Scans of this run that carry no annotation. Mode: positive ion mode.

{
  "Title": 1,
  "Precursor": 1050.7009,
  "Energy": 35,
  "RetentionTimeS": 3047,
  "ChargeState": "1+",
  "ms2": [[1032.769, 35], [1031.961, 24], [1023.881, 81], [1007.849, 25], [980.209, 100], [933.543, 69], [849.315, 94], [754.536, 20], [736.149, 48], [722.569, 22], [597.453, 25], [361.189, 42]]
}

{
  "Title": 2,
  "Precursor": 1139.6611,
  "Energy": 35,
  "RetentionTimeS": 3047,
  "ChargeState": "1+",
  "ms2": [[1121.610, 42], [1111.706, 3], [1082.507, 4], [1081.513, 100], [1053.544, 3], [1010.480, 5]]
}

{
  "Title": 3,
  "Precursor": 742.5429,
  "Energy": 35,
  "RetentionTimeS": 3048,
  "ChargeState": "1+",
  "ms2": [[601.452, 100]]
}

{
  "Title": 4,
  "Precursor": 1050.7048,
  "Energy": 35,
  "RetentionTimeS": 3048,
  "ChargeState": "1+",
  "ms2": [[1023.428, 100], [1022.559, 44], [992.212, 64], [980.130, 19], [976.095, 7], [597.580, 22], [596.867, 7]]
}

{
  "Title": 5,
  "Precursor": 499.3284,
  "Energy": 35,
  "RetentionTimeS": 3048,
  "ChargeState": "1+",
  "ms2": [[480.586, 4], [461.004, 2], [417.842, 4], [411.220, 52], [397.224, 100], [383.230, 3], [378.878, 13], [356.929, 10], [356.066, 9], [327.149, 8], [317.196, 2], [313.212, 7], [308.987, 13], [299.063, 91], [280.698, 2], [242.840, 3], [215.153, 4], [211.021, 10], [197.037, 83], [183.123, 15], [181.087, 3], [163.112, 2]]
}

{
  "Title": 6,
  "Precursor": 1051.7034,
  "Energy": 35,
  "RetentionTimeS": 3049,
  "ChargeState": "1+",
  "ms2": [[1023.623, 27], [993.284, 32], [981.506, 48], [980.431, 21], [955.820, 56], [897.221, 46], [895.246, 18], [891.814, 100], [889.154, 28], [856.371, 46], [805.476, 61], [795.689, 17], [768.370, 16], [767.545, 42], [623.557, 44], [605.138, 38], [597.981, 13], [465.439, 24], [349.845, 57], [309.357, 45]]
}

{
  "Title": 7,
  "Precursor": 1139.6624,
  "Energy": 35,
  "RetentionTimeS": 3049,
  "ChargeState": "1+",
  "ms2": [[1121.535, 37], [1111.513, 3], [1082.547, 4], [1081.568, 100], [1053.590, 3], [1010.513, 4]]
}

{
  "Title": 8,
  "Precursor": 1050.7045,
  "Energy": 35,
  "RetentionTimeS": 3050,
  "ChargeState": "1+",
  "ms2": [[1032.174, 40], [1023.580, 55], [995.762, 91], [980.772, 14], [958.216, 46], [934.421, 100], [863.539, 39], [849.485, 28], [695.556, 62], [677.617, 92], [597.360, 67], [471.817, 28]]
}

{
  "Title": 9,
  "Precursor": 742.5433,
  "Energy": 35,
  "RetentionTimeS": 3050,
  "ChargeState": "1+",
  "ms2": [[601.404, 100]]
}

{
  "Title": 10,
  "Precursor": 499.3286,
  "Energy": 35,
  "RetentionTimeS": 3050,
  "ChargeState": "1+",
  "ms2": [[490.047, 6], [481.392, 6], [460.988, 6], [411.279, 50], [405.464, 5], [397.216, 100], [382.948, 6], [378.968, 8], [357.371, 14], [331.245, 4], [327.272, 10], [309.201, 16], [308.197, 6], [299.188, 81], [291.297, 4], [280.714, 4], [214.869, 6], [211.007, 21], [197.048, 61], [196.116, 5], [183.230, 11], [163.126, 3]]
}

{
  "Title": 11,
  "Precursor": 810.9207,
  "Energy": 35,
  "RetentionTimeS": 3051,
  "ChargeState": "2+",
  "ms2": [[1222.549, 4], [1221.522, 5], [1165.493, 9], [1164.555, 14], [1066.648, 4], [1065.409, 7], [994.396, 4], [801.605, 2], [793.963, 2], [793.147, 7], [788.105, 16], [737.461, 7], [736.565, 100], [727.675, 6], [723.033, 5], [722.369, 7], [680.500, 23], [679.849, 30], [671.296, 2], [666.471, 6], [665.798, 10], [308.303, 2]]
}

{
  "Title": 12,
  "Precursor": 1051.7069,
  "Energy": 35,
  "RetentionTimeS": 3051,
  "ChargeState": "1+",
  "ms2": [[1024.937, 47], [1023.593, 78], [1010.294, 40], [1008.877, 51], [1007.202, 30], [999.828, 65], [980.856, 43], [934.586, 12], [886.347, 100], [867.474, 37], [850.240, 8], [837.360, 50], [807.050, 47], [780.577, 27], [775.264, 33], [708.788, 32], [625.667, 31], [597.427, 11], [572.781, 42]]
}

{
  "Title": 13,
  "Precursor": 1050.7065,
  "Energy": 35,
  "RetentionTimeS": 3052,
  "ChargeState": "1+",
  "ms2": [[1033.521, 100], [1003.846, 16], [980.619, 59], [975.709, 36], [896.526, 54], [849.642, 56], [848.526, 17], [844.494, 20], [712.260, 15], [374.344, 19]]
}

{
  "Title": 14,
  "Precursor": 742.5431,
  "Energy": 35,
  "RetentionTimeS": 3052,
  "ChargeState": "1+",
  "ms2": [[601.461, 100]]
}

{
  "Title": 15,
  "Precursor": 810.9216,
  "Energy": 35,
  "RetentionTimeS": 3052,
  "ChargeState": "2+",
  "ms2": [[1222.555, 5], [1221.545, 7], [1166.590, 3], [1165.561, 10], [1164.483, 21], [1066.471, 3], [1065.410, 7], [994.446, 3], [801.837, 3], [794.025, 5], [793.141, 8], [788.074, 19], [737.473, 10], [736.496, 100], [727.627, 5], [723.120, 8], [722.360, 8], [680.474, 28], [679.796, 27], [665.976, 17], [439.215, 3], [308.294, 3]]
}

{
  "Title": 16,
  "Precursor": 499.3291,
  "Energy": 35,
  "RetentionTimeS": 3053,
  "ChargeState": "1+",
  "ms2": [[490.055, 7], [481.351, 29], [448.829, 5], [424.924, 7], [411.134, 44], [397.192, 100], [392.058, 6], [383.103, 6], [378.991, 4], [364.920, 10], [357.247, 11], [327.207, 8], [313.158, 12], [309.084, 12], [299.083, 64], [281.334, 13], [238.771, 7], [225.063, 5], [220.742, 7], [215.054, 9], [211.171, 10], [197.188, 31]]
}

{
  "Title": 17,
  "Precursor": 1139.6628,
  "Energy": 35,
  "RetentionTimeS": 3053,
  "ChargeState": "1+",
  "ms2": [[1121.545, 40], [1111.527, 3], [1082.604, 4], [1081.594, 100], [1053.511, 3], [1010.510, 4]]
}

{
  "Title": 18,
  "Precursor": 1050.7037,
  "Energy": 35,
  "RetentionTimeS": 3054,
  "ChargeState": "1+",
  "ms2": [[1023.913, 12], [980.597, 100], [934.519, 21], [866.612, 51], [712.568, 23], [421.982, 48], [329.286, 26]]
}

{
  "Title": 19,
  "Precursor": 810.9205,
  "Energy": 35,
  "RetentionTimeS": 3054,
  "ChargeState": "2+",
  "ms2": [[1222.481, 5], [1221.524, 5], [1166.485, 3], [1165.453, 8], [1164.519, 16], [1066.497, 3], [1065.459, 7], [995.384, 2], [994.431, 3], [802.020, 3], [793.825, 5], [793.078, 9], [789.035, 3], [788.093, 13], [737.356, 11], [736.544, 100], [727.673, 5], [722.569, 9], [680.964, 5], [680.042, 49], [666.835, 3], [666.058, 15]]
}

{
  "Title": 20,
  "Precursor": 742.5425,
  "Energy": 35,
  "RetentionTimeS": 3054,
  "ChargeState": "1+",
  "ms2": [[601.441, 100]]
}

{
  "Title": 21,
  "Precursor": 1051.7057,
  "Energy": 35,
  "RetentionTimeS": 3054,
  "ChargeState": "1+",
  "ms2": [[1032.510, 73], [1024.823, 22], [981.528, 27], [980.916, 10], [904.270, 34], [849.757, 100], [835.512, 7], [821.803, 14], [709.618, 16], [612.419, 15]]
}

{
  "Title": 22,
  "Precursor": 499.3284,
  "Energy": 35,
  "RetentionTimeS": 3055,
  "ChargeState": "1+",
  "ms2": [[490.424, 8], [481.465, 23], [470.432, 5], [439.413, 5], [411.065, 63], [397.344, 100], [396.708, 20], [382.963, 18], [357.219, 8], [345.341, 9], [326.989, 8], [313.098, 36], [309.152, 11], [299.071, 96], [294.758, 4], [284.303, 5], [280.271, 6], [240.293, 6], [228.219, 6], [225.052, 4], [210.933, 20], [197.014, 26]]
}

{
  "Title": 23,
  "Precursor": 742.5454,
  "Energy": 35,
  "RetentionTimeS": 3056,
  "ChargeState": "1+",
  "ms2": [[601.433, 100]]
}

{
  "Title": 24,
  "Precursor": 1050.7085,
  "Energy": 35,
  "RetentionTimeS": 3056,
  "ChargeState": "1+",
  "ms2": [[1024.121, 34], [1006.600, 21], [980.519, 100], [937.921, 44], [934.443, 12], [888.497, 12], [886.772, 49], [849.681, 43], [640.239, 26], [638.532, 20], [621.787, 57], [597.462, 19], [583.937, 33]]
}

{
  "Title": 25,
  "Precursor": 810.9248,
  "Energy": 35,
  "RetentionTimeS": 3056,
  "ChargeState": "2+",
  "ms2": [[1222.467, 5], [1221.467, 7], [1166.546, 3], [1165.533, 10], [1164.537, 16], [1066.557, 3], [1065.452, 7], [995.438, 2], [994.486, 4], [801.657, 3], [793.632, 6], [792.752, 2], [788.098, 17], [736.619, 100], [728.445, 2], [727.555, 3], [722.580, 12], [680.872, 5], [680.035, 48], [666.605, 6], [665.897, 8], [308.280, 3]]
}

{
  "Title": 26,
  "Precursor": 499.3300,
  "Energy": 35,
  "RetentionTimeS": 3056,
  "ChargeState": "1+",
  "ms2": [[489.569, 6], [484.402, 7], [481.394, 21], [444.367, 6], [417.857, 8], [411.339, 44], [397.257, 100], [383.237, 17], [357.270, 13], [355.250, 13], [332.359, 9], [331.294, 6], [327.256, 24], [324.256, 12], [313.171, 26], [299.264, 91], [295.178, 7], [294.145, 18], [281.010, 9], [214.957, 8], [211.030, 21], [197.049, 27]]
}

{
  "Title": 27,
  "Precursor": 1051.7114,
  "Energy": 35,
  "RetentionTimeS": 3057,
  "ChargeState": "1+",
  "ms2": [[1033.552, 66], [1031.822, 24], [1024.293, 100], [1023.523, 75], [990.970, 29], [967.625, 30], [965.456, 45], [951.708, 28], [938.690, 35], [935.494, 60], [934.681, 43], [924.822, 47], [923.433, 45], [875.151, 21], [849.717, 91], [795.427, 46], [771.063, 37], [642.814, 45], [626.200, 23], [489.804, 30], [488.469, 28], [459.289, 28]]
}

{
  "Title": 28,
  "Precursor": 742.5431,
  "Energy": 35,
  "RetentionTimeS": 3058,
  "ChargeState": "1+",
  "ms2": [[601.453, 100]]
}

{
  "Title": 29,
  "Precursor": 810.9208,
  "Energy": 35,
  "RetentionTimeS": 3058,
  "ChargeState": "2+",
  "ms2": [[1222.554, 4], [1221.519, 8], [1166.579, 2], [1165.563, 8], [1164.546, 18], [1066.421, 4], [1065.426, 8], [995.498, 2], [994.446, 5], [801.871, 3], [793.898, 3], [793.104, 8], [788.123, 16], [737.399, 11], [736.573, 100], [727.759, 3], [723.404, 3], [722.604, 15], [680.930, 6], [680.026, 53], [666.129, 13], [456.245, 3]]
}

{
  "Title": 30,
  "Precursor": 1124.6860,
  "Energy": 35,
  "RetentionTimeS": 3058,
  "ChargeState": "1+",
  "ms2": [[1106.599, 25], [1096.763, 2], [1067.581, 4], [1066.516, 100], [1038.586, 3], [995.578, 6]]
}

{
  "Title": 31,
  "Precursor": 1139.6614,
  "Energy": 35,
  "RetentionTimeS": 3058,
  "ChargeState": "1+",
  "ms2": [[1121.570, 37], [1111.720, 2], [1082.638, 3], [1081.503, 100], [1053.616, 3], [1010.523, 5]]
}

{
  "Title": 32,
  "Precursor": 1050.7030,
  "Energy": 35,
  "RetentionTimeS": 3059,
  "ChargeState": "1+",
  "ms2": [[1032.025, 15], [1023.346, 73], [1004.683, 66], [992.649, 35], [980.486, 84], [935.938, 100], [849.284, 21], [841.225, 79], [806.059, 21], [802.209, 18], [749.433, 35], [727.057, 94], [708.150, 56], [622.476, 66], [507.267, 15], [405.155, 21]]
}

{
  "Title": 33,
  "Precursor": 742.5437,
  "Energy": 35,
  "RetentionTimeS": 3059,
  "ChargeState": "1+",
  "ms2": [[601.404, 100]]
}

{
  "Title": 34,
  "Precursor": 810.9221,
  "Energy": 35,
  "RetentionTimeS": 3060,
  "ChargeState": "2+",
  "ms2": [[1222.568, 4], [1221.505, 6], [1166.585, 2], [1165.529, 10], [1164.451, 19], [1066.494, 4], [1065.527, 8], [995.367, 2], [994.384, 4], [801.749, 3], [793.846, 5], [793.142, 8], [788.014, 20], [737.418, 11], [736.534, 100], [727.961, 6], [722.682, 13], [680.914, 5], [680.072, 51], [666.505, 11], [665.809, 9], [308.265, 3]]
}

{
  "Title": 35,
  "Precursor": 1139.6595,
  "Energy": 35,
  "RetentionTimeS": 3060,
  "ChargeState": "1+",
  "ms2": [[1121.509, 39], [1111.737, 3], [1082.521, 3], [1081.549, 100], [1053.555, 3], [1010.517, 5]]
}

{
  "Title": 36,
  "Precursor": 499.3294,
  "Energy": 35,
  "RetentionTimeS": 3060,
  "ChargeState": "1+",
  "ms2": [[490.469, 6], [481.500, 41], [466.251, 15], [428.777, 8], [425.084, 9], [411.194, 44], [397.112, 100], [393.223, 6], [383.297, 17], [378.892, 13], [371.975, 12], [371.325, 6], [368.015, 8], [357.283, 28], [327.395, 14], [313.072, 16], [309.039, 11], [299.134, 33], [294.935, 7], [229.074, 10], [211.012, 41], [197.017, 37]]
}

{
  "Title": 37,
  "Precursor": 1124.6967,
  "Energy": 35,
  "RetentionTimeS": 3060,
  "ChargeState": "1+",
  "ms2": [[1106.650, 28], [1105.820, 10], [1096.587, 4], [1067.711, 4], [1066.644, 100], [1065.750, 48], [1062.621, 2], [1038.620, 4], [995.613, 8], [994.621, 3]]
}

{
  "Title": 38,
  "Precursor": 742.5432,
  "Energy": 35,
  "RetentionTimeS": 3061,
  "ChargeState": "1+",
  "ms2": [[601.428, 100]]
}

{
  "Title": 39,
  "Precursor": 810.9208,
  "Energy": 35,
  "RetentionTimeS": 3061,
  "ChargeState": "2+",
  "ms2": [[1222.460, 7], [1221.490, 10], [1165.510, 15], [1164.505, 27], [1066.527, 5], [1065.450, 12], [994.505, 7], [801.653, 5], [794.101, 5], [793.210, 16], [788.574, 12], [787.863, 16], [736.965, 84], [736.283, 100], [727.460, 8], [723.014, 13], [722.344, 15], [680.478, 44], [679.767, 46], [666.579, 9], [665.799, 15], [538.373, 4]]
}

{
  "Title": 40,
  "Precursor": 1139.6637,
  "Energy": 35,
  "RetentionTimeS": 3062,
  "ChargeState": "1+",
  "ms2": [[1121.544, 38], [1111.616, 3], [1082.586, 4], [1081.542, 100], [1053.596, 3], [1010.586, 4]]
}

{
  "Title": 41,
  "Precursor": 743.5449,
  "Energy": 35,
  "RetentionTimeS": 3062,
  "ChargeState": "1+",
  "ms2": [[602.528, 100], [601.821, 26]]
}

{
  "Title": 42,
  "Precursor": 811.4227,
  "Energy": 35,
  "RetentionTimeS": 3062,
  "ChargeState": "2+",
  "ms2": [[1222.515, 9], [1221.505, 3], [1166.622, 5], [1165.524, 16], [1164.558, 8], [1067.590, 2], [1066.447, 7], [1065.447, 3], [995.395, 3], [994.368, 2], [802.095, 4], [793.709, 7], [788.521, 19], [737.066, 100], [736.433, 18], [728.137, 4], [722.992, 14], [681.422, 2], [680.409, 51], [667.154, 3], [666.304, 14], [456.129, 2]]
}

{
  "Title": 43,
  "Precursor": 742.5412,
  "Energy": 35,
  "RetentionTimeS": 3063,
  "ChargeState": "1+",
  "ms2": [[601.393, 100]]
}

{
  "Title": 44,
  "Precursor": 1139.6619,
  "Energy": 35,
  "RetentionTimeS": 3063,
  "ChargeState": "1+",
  "ms2": [[1121.580, 39], [1111.655, 3], [1082.527, 3], [1081.578, 100], [1053.599, 3], [1010.553, 4]]
}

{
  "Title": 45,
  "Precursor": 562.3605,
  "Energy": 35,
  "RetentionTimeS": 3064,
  "ms2": [[553.435, 10], [549.779, 10], [548.821, 79], [541.392, 3], [540.502, 4], [533.903, 22], [533.247, 19], [532.045, 5], [531.399, 7], [526.967, 100], [526.245, 28], [484.241, 4], [474.912, 13], [457.153, 30], [456.548, 13], [441.064, 4], [432.486, 4], [400.485, 8], [372.878, 7], [285.074, 16], [266.974, 8], [196.909, 6]]
}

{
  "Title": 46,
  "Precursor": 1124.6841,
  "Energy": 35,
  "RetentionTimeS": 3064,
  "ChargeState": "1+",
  "ms2": [[1106.617, 26], [1105.640, 15], [1096.582, 4], [1095.573, 3], [1067.670, 2], [1066.609, 100], [1065.626, 73], [1038.586, 3], [1037.605, 3], [995.594, 6], [994.596, 6], [864.558, 2]]
}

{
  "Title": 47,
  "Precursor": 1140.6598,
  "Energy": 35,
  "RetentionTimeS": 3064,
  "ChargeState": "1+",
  "ms2": [[1122.637, 36], [1121.756, 16], [1112.704, 2], [1082.557, 100], [1081.539, 41], [1054.677, 4], [1011.521, 4], [1010.545, 2]]
}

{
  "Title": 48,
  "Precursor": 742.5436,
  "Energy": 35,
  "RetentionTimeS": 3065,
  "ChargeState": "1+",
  "ms2": [[601.517, 100], [600.908, 7]]
}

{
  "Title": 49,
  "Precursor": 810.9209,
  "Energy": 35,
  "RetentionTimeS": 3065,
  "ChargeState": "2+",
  "ms2": [[1222.526, 4], [1221.510, 6], [1166.623, 3], [1165.639, 8], [1164.543, 20], [1066.485, 5], [1065.418, 8], [995.463, 2], [994.485, 4], [801.670, 4], [794.102, 3], [793.305, 6], [788.091, 17], [737.417, 11], [736.570, 100], [727.606, 4], [722.601, 12], [680.443, 26], [679.753, 30], [666.505, 7], [665.804, 7], [308.234, 3]]
}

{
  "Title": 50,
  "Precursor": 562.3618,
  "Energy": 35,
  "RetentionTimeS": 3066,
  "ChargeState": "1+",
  "ms2": [[553.457, 9], [549.896, 7], [548.823, 100], [542.927, 8], [533.576, 64], [531.537, 19], [526.923, 99], [526.246, 12], [483.903, 5], [475.548, 11], [474.759, 19], [456.885, 55], [441.141, 5], [438.661, 6], [400.368, 10], [372.968, 8], [370.957, 4], [369.179, 4], [354.709, 26], [285.070, 26], [267.068, 10], [196.954, 5]]
}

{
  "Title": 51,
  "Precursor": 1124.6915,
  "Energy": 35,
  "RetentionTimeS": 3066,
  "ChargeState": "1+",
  "ms2": [[1106.620, 25], [1105.702, 5], [1096.712, 4], [1067.572, 4], [1066.611, 100], [1065.819, 40], [1038.405, 5], [995.581, 7], [994.707, 3]]
}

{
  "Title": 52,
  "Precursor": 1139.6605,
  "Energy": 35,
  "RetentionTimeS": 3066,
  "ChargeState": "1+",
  "ms2": [[1121.570, 38], [1111.552, 3], [1082.647, 3], [1081.530, 100], [1053.571, 3], [1010.577, 3]]
}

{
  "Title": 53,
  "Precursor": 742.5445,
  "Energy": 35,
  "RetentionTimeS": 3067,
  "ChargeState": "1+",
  "ms2": [[601.441, 100]]
}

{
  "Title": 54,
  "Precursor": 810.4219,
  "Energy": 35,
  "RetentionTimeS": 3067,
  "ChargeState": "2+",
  "ms2": [[1222.544, 6], [1221.517, 10], [1165.488, 15], [1164.496, 34], [1066.426, 7], [1065.423, 13], [994.447, 7], [794.297, 4], [793.450, 12], [788.989, 6], [788.101, 29], [736.970, 89], [736.286, 100], [728.085, 5], [727.250, 4], [722.554, 22], [680.826, 8], [679.986, 83], [671.155, 3], [666.961, 3], [665.993, 16], [308.280, 5]]
}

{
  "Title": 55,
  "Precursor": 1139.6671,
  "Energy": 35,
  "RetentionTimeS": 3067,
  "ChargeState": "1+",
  "ms2": [[1121.573, 37], [1111.621, 3], [1082.629, 3], [1081.533, 100], [1053.554, 3], [1010.527, 4]]
}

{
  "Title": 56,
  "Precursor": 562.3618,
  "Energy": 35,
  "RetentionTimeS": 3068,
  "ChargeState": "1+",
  "ms2": [[553.951, 5], [553.263, 5], [549.655, 16], [548.838, 100], [544.148, 5], [542.952, 9], [540.465, 4], [533.544, 55], [531.595, 9], [527.307, 19], [526.634, 46], [505.940, 3], [483.878, 4], [475.410, 8], [456.833, 57], [432.252, 4], [372.926, 4], [368.933, 4], [354.890, 12], [354.067, 4], [285.040, 20], [196.981, 6]]
}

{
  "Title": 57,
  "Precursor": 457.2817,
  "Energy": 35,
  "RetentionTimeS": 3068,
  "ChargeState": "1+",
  "ms2": [[439.468, 11], [438.795, 3], [437.371, 3], [415.205, 4], [412.115, 3], [411.153, 7], [371.400, 2], [369.167, 100], [350.663, 6], [348.234, 2], [329.865, 3], [295.304, 17], [285.148, 26], [283.352, 2], [281.097, 4], [275.146, 5], [272.106, 2], [217.132, 2], [215.188, 6], [197.080, 54], [145.085, 3]]
}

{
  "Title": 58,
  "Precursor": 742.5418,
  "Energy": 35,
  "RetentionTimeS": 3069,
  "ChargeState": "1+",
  "ms2": [[601.413, 100]]
}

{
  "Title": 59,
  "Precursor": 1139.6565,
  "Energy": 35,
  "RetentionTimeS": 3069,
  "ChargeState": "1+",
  "ms2": [[1121.573, 41], [1111.565, 3], [1082.640, 3], [1081.539, 100], [1053.528, 3], [1010.591, 4]]
}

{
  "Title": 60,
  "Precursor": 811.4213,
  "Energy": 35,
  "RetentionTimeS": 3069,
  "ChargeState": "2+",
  "ms2": [[1222.547, 8], [1221.573, 3], [1166.502, 6], [1165.505, 21], [1164.493, 10], [1066.460, 8], [1065.484, 4], [995.476, 4], [994.459, 3], [802.108, 5], [793.656, 11], [789.100, 7], [788.331, 15], [737.469, 34], [736.795, 100], [728.096, 7], [723.587, 3], [722.812, 13], [680.980, 15], [680.243, 48], [667.006, 4], [666.230, 11]]
}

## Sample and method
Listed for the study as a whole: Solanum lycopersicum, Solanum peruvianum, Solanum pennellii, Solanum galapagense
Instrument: LTQ-FT (Thermo Fisher Scientific)
This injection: cultivar: LA0716; tissue: fruit; organism: Solanum pennellii
Dataset: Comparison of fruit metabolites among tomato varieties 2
